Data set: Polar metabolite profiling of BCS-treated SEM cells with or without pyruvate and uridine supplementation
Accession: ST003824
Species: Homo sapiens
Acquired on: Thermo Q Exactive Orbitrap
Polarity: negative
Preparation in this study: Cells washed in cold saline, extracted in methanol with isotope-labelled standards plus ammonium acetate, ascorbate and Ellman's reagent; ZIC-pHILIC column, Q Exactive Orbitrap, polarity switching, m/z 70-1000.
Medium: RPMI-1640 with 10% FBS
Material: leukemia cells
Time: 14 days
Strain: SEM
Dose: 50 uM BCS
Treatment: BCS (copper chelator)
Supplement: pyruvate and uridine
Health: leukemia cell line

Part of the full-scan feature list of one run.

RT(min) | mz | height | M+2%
2.99 | 121.029 | 1.7e6 | -
3.02 | 91.022 | 2.4e6 | -
3.09 | 94.981 | 2.2e6 | -
3.09 | 121.029 | 2.0e6 | -
3.17 | 94.981 | 2.1e6 | -
3.27 | 126.968 | 2.2e6 | -
3.29 | 381.970 | 1.7e6 | -
3.34 | 319.970 | 2.7e6 | -
3.34 | 142.963 | 1.3e6 | -
3.37 | 410.960 | 1.1e7 | 8
3.37 | 124.991 | 1.9e6 | -
3.39 | 122.991 | 4.1e6 | -
3.39 | 147.020 | 2.4e6 | -
3.39 | 94.981 | 2.2e6 | -
3.42 | 110.991 | 3.6e6 | -
3.42 | 138.986 | 1.6e6 | -
3.42 | 107.991 | 1.5e6 | -
3.44 | 396.998 | 1.3e6 | -
3.46 | 458.909 | 2.0e7 | -
3.47 | 126.968 | 6.4e6 | -
3.49 | 459.912 | 3.4e6 | -
3.49 | 460.905 | 3.4e6 | -
3.52 | 123.009 | 1.4e6 | -
3.56 | 428.933 | 2.3e7 | -
3.56 | 365.975 | 4.1e6 | -
3.61 | 338.958 | 5.2e6 | -
3.61 | 426.937 | 1.9e8 | -
3.61 | 122.991 | 9.3e6 | -
3.61 | 292.964 | 9.0e6 | -
3.61 | 129.019 | 3.7e6 | -
3.66 | 110.991 | 8.2e6 | -
3.66 | 429.936 | 4.0e6 | -
3.66 | 138.020 | 3.9e6 | -
3.69 | 129.019 | 7.0e6 | -
3.69 | 142.963 | 2.6e6 | -
3.71 | 228.951 | 9.7e6 | -
3.71 | 126.968 | 9.3e6 | -
3.71 | 185.964 | 4.6e6 | -
3.74 | 154.963 | 2.4e7 | -
3.74 | 186.957 | 6.7e6 | -
